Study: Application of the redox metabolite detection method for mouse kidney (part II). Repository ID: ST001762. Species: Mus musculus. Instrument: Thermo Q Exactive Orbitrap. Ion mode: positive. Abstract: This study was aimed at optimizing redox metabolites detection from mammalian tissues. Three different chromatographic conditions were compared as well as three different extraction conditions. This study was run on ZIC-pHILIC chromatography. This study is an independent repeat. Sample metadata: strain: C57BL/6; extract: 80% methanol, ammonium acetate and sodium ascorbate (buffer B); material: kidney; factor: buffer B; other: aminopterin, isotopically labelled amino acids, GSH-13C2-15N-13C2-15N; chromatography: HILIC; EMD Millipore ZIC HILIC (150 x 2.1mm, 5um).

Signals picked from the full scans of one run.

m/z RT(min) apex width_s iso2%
546.793 19.37 1.7e5 45 -
480.822 19.37 1.5e5 45 -
306.902 19.37 1.1e5 25 -
586.786 19.37 9.8e4 42 -
290.853 19.37 7.2e4 39 -
372.874 19.37 5.7e4 45 -
440.828 19.37 4.5e4 36 -
372.066 19.37 4.0e4 320 -
570.810 19.40 7.9e4 42 -
346.895 19.40 4.5e4 51 -
272.915 19.40 4.1e4 15 -
107.070 19.40 3.7e4 43 -
496.820 19.42 4.6e4 36 -
652.758 19.45 1.2e5 42 -
464.844 19.45 1.0e5 42 -
448.850 19.45 4.4e4 31 -
625.795 19.45 3.8e4 7 -
484.895 19.47 3.3e5 46 -
180.964 19.47 2.4e5 49 -
128.949 19.47 9.4e4 10 -
418.871 19.47 8.6e4 37 -
519.838 19.47 6.5e4 36 -
454.842 19.47 6.3e4 30 -
752.764 19.47 6.0e4 33 -
692.750 19.47 5.5e4 46 -
412.867 19.47 5.5e4 43 -
178.123 19.47 4.4e4 64 -
758.722 19.47 4.4e4 42 -
736.740 19.47 4.3e4 25 -
622.787 19.47 4.2e4 21 -
664.784 19.47 4.1e4 18 -
206.943 19.50 1.5e5 51 -
398.885 19.52 1.1e5 37 -
128.958 19.52 6.0e4 39 -
676.772 19.52 5.4e4 42 -
162.953 19.52 4.7e4 48 -
220.177 19.52 4.4e4 12 -
96.081 19.52 4.2e4 274 -
774.744 19.52 4.1e4 10 -
678.783 19.52 3.9e4 12 -
